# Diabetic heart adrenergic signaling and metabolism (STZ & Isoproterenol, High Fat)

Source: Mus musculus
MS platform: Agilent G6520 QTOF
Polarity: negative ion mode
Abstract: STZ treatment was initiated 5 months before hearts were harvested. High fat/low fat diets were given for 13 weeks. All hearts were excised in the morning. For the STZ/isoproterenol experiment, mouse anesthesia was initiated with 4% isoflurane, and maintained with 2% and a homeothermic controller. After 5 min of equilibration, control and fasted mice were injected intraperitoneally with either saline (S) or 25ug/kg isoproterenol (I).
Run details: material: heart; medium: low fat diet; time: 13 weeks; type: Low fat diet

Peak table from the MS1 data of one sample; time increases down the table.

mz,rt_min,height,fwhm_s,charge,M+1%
959.939,3.70,1.2e3,40,-,-
923.466,3.70,7.7e2,12,-,-
801.499,3.70,7.3e2,7,-,-
743.492,3.72,3.1e3,9,-,-
391.227,3.72,2.4e3,16,-,-
393.233,3.72,2.0e3,23,-,-
249.165,3.72,1.4e3,7,-,-
310.135,3.72,1.4e3,15,-,-
395.232,3.72,1.0e3,13,-,-
114.023,3.72,9.8e2,21,-,-
168.978,3.72,8.7e2,15,-,-
893.519,3.72,8.0e2,9,-,-
409.217,3.73,2.6e3,20,-,-
286.247,3.73,2.5e3,24,-,-
413.221,3.73,2.0e3,19,-,-
219.126,3.73,1.4e3,11,-,-
735.383,3.73,1.2e3,19,-,-
778.507,3.73,9.4e2,26,-,-
412.224,3.73,9.0e2,9,-,-
427.180,3.73,8.8e2,11,-,-
495.231,3.73,7.9e2,15,-,-
229.182,3.75,2.4e3,22,-,-
411.215,3.75,2.3e3,22,-,-
415.221,3.75,1.8e3,7,-,-
850.527,3.75,1.4e3,29,1,60
366.090,3.75,8.8e2,26,-,-
207.123,3.75,7.9e2,8,-,-
807.562,3.75,7.8e2,11,-,-
257.214,3.76,1.9e3,10,-,-
788.496,3.76,1.5e3,39,1,62
413.227,3.76,1.5e3,14,-,-
193.110,3.76,1.4e3,21,-,-
295.122,3.76,1.3e3,17,-,-
401.154,3.76,1.3e3,9,-,-
387.301,3.76,1.2e3,17,-,-
914.540,3.76,9.3e2,14,-,-
147.108,3.76,8.8e2,22,-,-
334.426,3.76,8.8e2,10,-,-
85.023,3.76,8.4e2,35,-,-
765.474,3.76,8.2e2,11,-,-
326.202,3.78,3.0e3,9,-,-
679.441,3.78,2.3e3,16,1,55
677.429,3.78,2.2e3,16,1,56
177.153,3.78,2.1e3,26,-,-
762.481,3.78,2.1e3,19,1,53
135.108,3.78,2.0e3,21,-,-
163.138,3.78,1.0e3,17,-,-
410.222,3.78,9.2e2,19,-,-
163.063,3.78,7.8e2,13,-,-
381.185,3.78,7.5e2,6,-,-
349.199,3.80,2.5e3,22,-,-
681.460,3.80,1.9e3,14,1,49
826.478,3.80,1.5e3,31,-,-
249.169,3.80,1.2e3,14,-,-
900.514,3.80,8.6e2,6,-,-
93.062,3.80,8.2e2,12,-,-
161.122,3.80,8.0e2,20,-,-
898.459,3.80,7.6e2,11,-,-
695.420,3.80,7.5e2,10,-,-
362.295,3.81,1.7e3,15,-,-
388.194,3.81,1.5e3,11,-,-
395.242,3.81,1.0e3,15,-,-
796.517,3.81,9.8e2,19,-,-
212.076,3.81,9.1e2,22,-,-
786.486,3.81,7.9e2,8,-,-
389.205,3.83,2.5e3,23,-,-
320.250,3.83,2.5e3,18,-,-
175.138,3.83,2.0e3,21,-,-
393.237,3.83,1.4e3,10,-,-
413.318,3.83,1.2e3,10,-,-
683.472,3.83,9.5e2,17,-,-
215.156,3.83,8.2e2,21,-,-
143.025,3.83,7.6e2,13,-,-
1130.732,3.83,7.6e2,16,-,-
824.506,3.85,1.8e3,15,-,-
762.489,3.85,1.8e3,12,1,61
391.233,3.85,1.6e3,6,-,-
657.457,3.85,1.3e3,12,-,-
153.082,3.85,1.1e3,19,-,-
500.255,3.85,1.1e3,7,-,-
149.123,3.85,9.9e2,20,-,-
192.171,3.85,7.5e2,14,-,-
369.226,3.86,3.1e3,10,-,-
653.430,3.86,2.0e3,15,1,50
511.301,3.86,1.8e3,20,1,42
403.167,3.86,1.2e3,14,-,-
362.206,3.86,1.1e3,14,-,-
247.028,3.86,9.1e2,10,-,-
114.023,3.86,8.7e2,7,-,-
761.536,3.86,8.6e2,8,-,-
965.970,3.86,7.9e2,12,-,-
631.443,3.88,2.8e3,16,1,47
1161.786,3.88,2.0e3,21,1,70
655.444,3.88,1.7e3,15,1,45
1083.744,3.88,1.4e3,20,-,-
181.060,3.90,2.4e3,69,-,-
351.212,3.90,1.7e3,16,-,-
318.993,3.90,1.1e3,5,-,-
423.220,3.90,1.1e3,23,-,-
407.236,3.91,1.9e3,20,-,-
633.458,3.91,1.9e3,18,1,46
1116.805,3.91,1.3e3,19,-,-
802.525,3.91,1.1e3,9,-,-
485.290,3.93,2.3e3,21,-,-
629.429,3.93,1.8e3,16,1,53
318.226,3.93,1.2e3,5,-,-
381.188,3.93,9.9e2,10,-,-
370.229,3.93,8.8e2,13,-,-
299.244,3.95,1.6e3,17,-,-
788.501,3.95,1.5e3,11,-,-
1106.738,3.95,1.1e3,23,1,74
231.198,3.96,2.7e3,25,-,-
844.493,3.96,2.4e3,26,-,-
1112.933,3.96,1.4e3,13,-,-
635.470,3.96,1.2e3,18,-,-
945.598,3.96,1.1e3,13,-,-
271.220,3.96,9.8e2,7,-,-
946.588,3.96,9.2e2,6,-,-
369.229,3.98,2.6e3,8,-,-
1138.795,3.98,2.2e3,22,-,-
1137.784,3.98,1.9e3,27,-,-
1115.800,3.98,1.6e3,31,-,-
801.519,3.98,1.4e3,16,-,-
156.055,3.98,1.1e3,8,-,-
436.266,3.98,1.0e3,12,-,-
849.549,3.98,9.0e2,5,-,-
745.494,3.98,8.4e2,4,-,-
802.532,4.00,1.2e3,5,-,-
825.516,4.00,1.1e3,23,-,-
607.444,4.01,3.3e3,17,1,49
286.255,4.01,2.7e3,7,-,-
608.444,4.01,1.7e3,14,-,-
406.147,4.01,8.5e2,8,-,-
609.460,4.03,2.4e3,17,-,-
605.430,4.03,2.2e3,17,1,50
1139.803,4.03,1.7e3,17,1,62
260.231,4.03,1.4e3,7,-,-
1113.786,4.06,3.5e3,24,1,78
515.258,4.06,2.5e3,22,-,-
1090.796,4.06,2.3e3,27,1,67
824.518,4.06,2.1e3,10,-,-
611.474,4.06,1.9e3,18,-,-
311.145,4.06,1.8e3,8,-,-
322.235,4.06,1.5e3,7,-,-
373.257,4.08,1.5e3,7,-,-
436.264,4.08,1.3e3,10,-,-
870.504,4.10,1.8e3,34,-,-
318.210,4.10,1.7e3,5,-,-
684.569,4.10,1.7e3,31,-,-
613.490,4.10,1.7e3,17,-,-
643.526,4.10,1.2e3,20,-,-
216.024,4.11,3.1e3,35,-,-
263.223,4.11,2.9e3,17,-,-
420.290,4.11,2.7e3,22,-,-
785.465,4.11,2.6e3,32,-,-
762.495,4.11,1.4e3,22,-,-
796.495,4.13,3.5e3,26,-,-
801.501,4.13,3.0e3,8,-,-
493.289,4.13,3.0e3,22,1,43
1112.938,4.13,1.5e3,28,-,-
869.503,4.15,3.1e3,35,-,-
736.488,4.15,2.8e3,21,-,-
738.500,4.15,2.0e3,18,1,74
599.419,4.15,2.0e3,15,-,-
658.546,4.15,1.8e3,39,-,-
832.472,4.15,1.7e3,48,-,-
601.432,4.15,1.5e3,19,-,-
800.526,4.16,3.4e3,28,-,-
812.510,4.16,2.9e3,38,1,57
526.270,4.16,1.3e3,36,-,-
687.383,4.16,1.2e3,23,-,-
174.020,4.16,1.2e3,33,-,-
500.257,4.16,1.0e3,23,-,-
361.218,4.18,3.4e3,14,-,-
587.475,4.18,3.3e3,16,1,36
462.292,4.18,3.2e3,20,-,-
834.481,4.18,3.1e3,38,1,64
642.525,4.18,2.7e3,32,-,-
463.303,4.18,2.2e3,22,1,50
544.427,4.18,1.9e3,27,-,-
848.543,4.18,1.3e3,37,-,-
318.990,4.18,1.3e3,7,-,-
1053.851,4.18,1.3e3,9,-,-
845.501,4.20,3.1e3,24,-,-
186.996,4.20,2.7e3,10,-,-
778.527,4.20,2.4e3,29,-,-
366.091,4.20,1.6e3,30,-,-
442.115,4.20,1.6e3,32,-,-
578.268,4.20,1.3e3,15,-,-
635.184,4.20,1.3e3,40,-,-
737.503,4.21,3.8e3,26,-,-
491.266,4.21,3.7e3,20,-,-
271.222,4.21,3.4e3,11,-,-
418.275,4.21,3.1e3,18,1,36
261.209,4.21,2.6e3,20,-,-
373.263,4.21,2.4e3,12,-,-
802.504,4.21,2.2e3,14,-,-
355.162,4.21,1.7e3,15,-,-
505.297,4.21,1.1e3,6,-,-
376.207,4.23,2.1e3,24,-,-
846.522,4.23,2.1e3,12,-,-
657.547,4.23,1.9e3,35,-,-
1040.790,4.23,1.5e3,14,-,-
422.211,4.23,1.4e3,40,-,-
1072.764,4.23,1.3e3,14,-,-
436.270,4.23,1.2e3,4,-,-
700.500,4.23,1.2e3,16,-,-
1092.805,4.23,1.1e3,5,-,-
1034.741,4.25,3.8e3,21,1,67
822.537,4.25,3.6e3,51,1,53
558.434,4.25,2.8e3,11,-,-
640.517,4.25,2.7e3,38,1,60
810.479,4.25,1.8e3,19,1,60
381.198,4.25,1.7e3,14,-,-
761.500,4.25,1.3e3,9,-,-
380.225,4.25,1.1e3,18,-,-
763.508,4.25,1.1e3,10,-,-
559.445,4.26,3.4e3,14,1,42
794.519,4.26,2.7e3,16,-,-
89.018,4.26,2.6e3,41,-,-
113.016,4.26,2.4e3,71,-,-
335.204,4.28,2.2e3,12,-,-
443.113,4.28,2.1e3,27,-,-
1082.741,4.28,1.9e3,35,1,98
573.397,4.28,1.7e3,6,-,-
797.497,4.28,1.4e3,30,-,-
1198.176,4.28,1.1e3,9,-,-
435.276,4.30,2.8e3,11,-,-
1042.800,4.30,2.5e3,17,1,75
780.524,4.30,1.9e3,26,1,58
957.763,4.30,1.7e3,5,-,-
555.413,4.30,1.6e3,9,-,-
313.182,4.30,1.5e3,5,-,-
561.461,4.30,1.3e3,10,-,-
828.500,4.30,9.5e2,13,-,-
347.241,4.31,3.1e3,26,1,35
394.275,4.31,2.3e3,10,-,-
1010.743,4.31,2.0e3,18,1,64
609.348,4.31,1.4e3,21,-,-
533.432,4.33,3.4e3,7,1,38
531.415,4.33,2.2e3,6,-,-
433.264,4.33,1.1e3,5,-,-
572.437,4.33,1.1e3,10,-,-
349.191,4.35,2.7e3,8,-,-
537.295,4.35,2.7e3,12,1,38
559.284,4.35,1.5e3,11,-,-
239.115,4.36,1.9e3,11,-,-
465.279,4.36,1.2e3,10,-,-
392.261,4.36,1.2e3,5,-,-
897.601,4.36,1.0e3,15,1,88
871.544,4.36,9.1e2,15,-,-
195.128,4.36,9.1e2,10,-,-
661.367,4.38,1.6e3,9,-,-
166.019,4.39,2.5e3,29,-,-
129.119,4.39,1.1e3,9,-,-
296.120,4.41,3.4e3,37,-,-
247.156,4.41,1.5e3,10,-,-
850.523,4.41,1.2e3,21,1,63
523.283,4.41,9.6e2,10,-,-
123.999,4.41,8.7e2,24,-,-
721.446,4.41,7.7e2,11,-,-
531.250,4.43,3.6e3,19,1,38
1148.162,4.43,2.6e3,12,1,41
127.104,4.43,1.5e3,12,-,-
876.530,4.43,9.1e2,12,-,-
234.029,4.43,8.6e2,9,-,-
333.261,4.44,2.2e3,39,-,-
313.278,4.44,1.4e3,7,-,-
407.138,4.44,1.4e3,115,-,-
513.290,4.44,1.3e3,19,-,-
156.054,4.46,2.7e3,23,-,-
211.067,4.46,1.9e3,72,-,-
313.217,4.46,1.9e3,9,-,-
235.157,4.46,1.5e3,15,-,-
361.220,4.46,1.1e3,51,-,-
569.230,4.46,9.8e2,17,-,-
1032.727,4.46,9.8e2,12,1,82
283.014,4.46,9.1e2,8,-,-
567.224,4.48,2.4e3,18,-,-
310.110,4.49,3.4e3,18,-,-
198.063,4.49,1.9e3,27,-,-
439.270,4.49,1.8e3,11,-,-
534.268,4.49,1.4e3,15,-,-
117.162,4.49,8.0e2,20,-,-
572.441,4.51,1.3e3,48,-,-
309.193,4.53,3.5e3,23,1,28
1037.036,4.53,1.7e3,30,-,-
465.126,4.53,1.3e3,16,-,-
357.258,4.53,1.1e3,7,-,-
357.194,4.53,1.0e3,6,-,-
233.140,4.53,9.6e2,14,-,-
303.372,4.53,7.8e2,15,-,-
211.069,4.54,1.9e3,15,-,-
1146.143,4.54,7.4e2,13,-,-
285.085,4.56,2.6e3,21,1,27
359.205,4.56,1.6e3,27,1,39
565.209,4.56,1.3e3,24,1,35
147.986,4.56,8.1e2,37,-,-
570.442,4.58,3.7e3,54,1,30
409.287,4.58,1.8e3,22,-,-
268.189,4.58,1.7e3,16,-,-
269.112,4.59,2.6e3,22,-,-
312.211,4.59,8.6e2,5,-,-
258.910,4.63,9.6e2,29,-,-
711.915,4.64,9.0e2,21,-,-
772.492,4.68,2.1e3,44,-,-
541.209,4.68,9.4e2,20,-,-
222.142,4.68,9.1e2,14,-,-
1121.980,4.68,8.7e2,110,-,-
211.158,4.69,2.0e3,21,-,-
355.237,4.69,1.9e3,13,-,-
600.210,4.69,1.2e3,133,-,-
357.259,4.69,1.2e3,9,-,-
479.157,4.71,1.2e3,30,-,-
265.163,4.71,1.1e3,8,-,-
343.109,4.73,1.1e3,11,-,-
359.101,4.73,1.1e3,32,-,-
898.458,4.74,2.8e3,56,-,-
285.085,4.74,2.7e3,151,-,-
900.461,4.74,2.1e3,58,-,-
341.316,4.74,1.2e3,35,-,-
137.026,4.74,1.1e3,28,-,-
773.493,4.74,8.4e2,21,-,-
442.120,4.74,8.1e2,21,-,-
244.186,4.76,1.4e3,17,-,-
744.502,4.76,1.2e3,33,-,-
505.236,4.76,7.4e2,28,-,-
599.208,4.78,2.3e3,160,-,-
242.172,4.78,2.1e3,20,-,-
201.162,4.78,1.2e3,12,-,-
480.284,4.78,9.8e2,16,-,-
479.154,4.78,9.5e2,141,-,-
720.438,4.78,7.8e2,15,-,-
899.462,4.79,1.5e3,55,-,-
821.502,4.79,1.2e3,25,-,-
93.028,4.81,1.5e3,42,-,-
172.955,4.81,9.9e2,6,-,-
442.114,4.81,8.0e2,30,-,-
145.992,4.83,2.2e3,61,-,-
751.514,4.84,1.6e3,20,-,-
751.429,4.84,1.5e3,20,-,-
942.565,4.84,1.2e3,28,-,-
385.242,4.84,1.0e3,27,-,-
1088.630,4.84,8.8e2,10,-,-
289.067,4.84,8.3e2,16,-,-
192.979,4.84,7.9e2,20,-,-
134.016,4.84,7.7e2,8,-,-
770.477,4.86,2.3e3,35,-,-
157.003,4.86,1.9e3,29,-,-
481.238,4.86,1.8e3,25,-,-
133.007,4.86,1.5e3,27,-,-
170.001,4.86,1.0e3,58,-,-
335.203,4.86,9.5e2,11,-,-
283.399,4.86,8.8e2,42,-,-
147.035,4.88,3.0e3,28,-,-
378.072,4.88,1.2e3,8,-,-
337.221,4.88,1.0e3,41,-,-
435.115,4.88,9.1e2,6,-,-
413.139,4.88,8.7e2,15,-,-
1008.607,4.88,8.5e2,22,-,-
993.548,4.89,2.2e3,49,-,-
198.146,4.89,2.1e3,19,-,-
594.486,4.89,1.5e3,52,1,47
285.234,4.89,1.1e3,16,-,-
131.056,4.91,2.2e3,63,-,-
359.099,4.91,1.1e3,76,-,-
357.254,4.91,8.9e2,14,-,-
941.562,4.93,3.0e3,27,-,-
89.036,4.93,1.8e3,56,-,-
357.030,4.93,7.4e2,45,-,-
195.127,4.94,1.9e3,27,-,-
605.380,4.94,1.2e3,14,1,43
806.518,4.94,1.1e3,7,-,-
534.467,4.96,1.8e3,57,-,-
995.550,4.96,1.3e3,50,1,51
807.965,4.96,1.0e3,12,-,-
342.118,4.96,8.5e2,6,-,-
836.512,4.98,3.7e3,109,-,-
901.464,4.98,1.3e3,58,-,-
744.509,4.98,1.0e3,25,-,-
794.509,4.98,9.7e2,20,-,-
480.287,4.98,9.5e2,22,-,-
838.528,4.99,1.1e3,17,-,-
88.119,4.99,8.0e2,64,-,-
996.549,4.99,7.5e2,19,-,-
473.162,5.01,9.0e2,46,-,-
937.971,5.01,8.7e2,40,-,-
1088.635,5.03,1.1e3,36,-,-
190.007,5.04,3.6e3,59,-,-
150.032,5.04,2.3e3,32,-,-
364.215,5.04,1.9e3,53,-,-
169.999,5.04,1.1e3,10,-,-
203.983,5.04,9.0e2,52,-,-
963.610,5.04,8.0e2,49,-,-
778.505,5.04,7.5e2,25,-,-
994.551,5.06,1.5e3,50,-,-
343.249,5.06,9.9e2,7,-,-
92.921,5.06,8.5e2,58,-,-
245.966,5.06,8.5e2,51,-,-
341.062,5.07,2.7e3,53,-,-
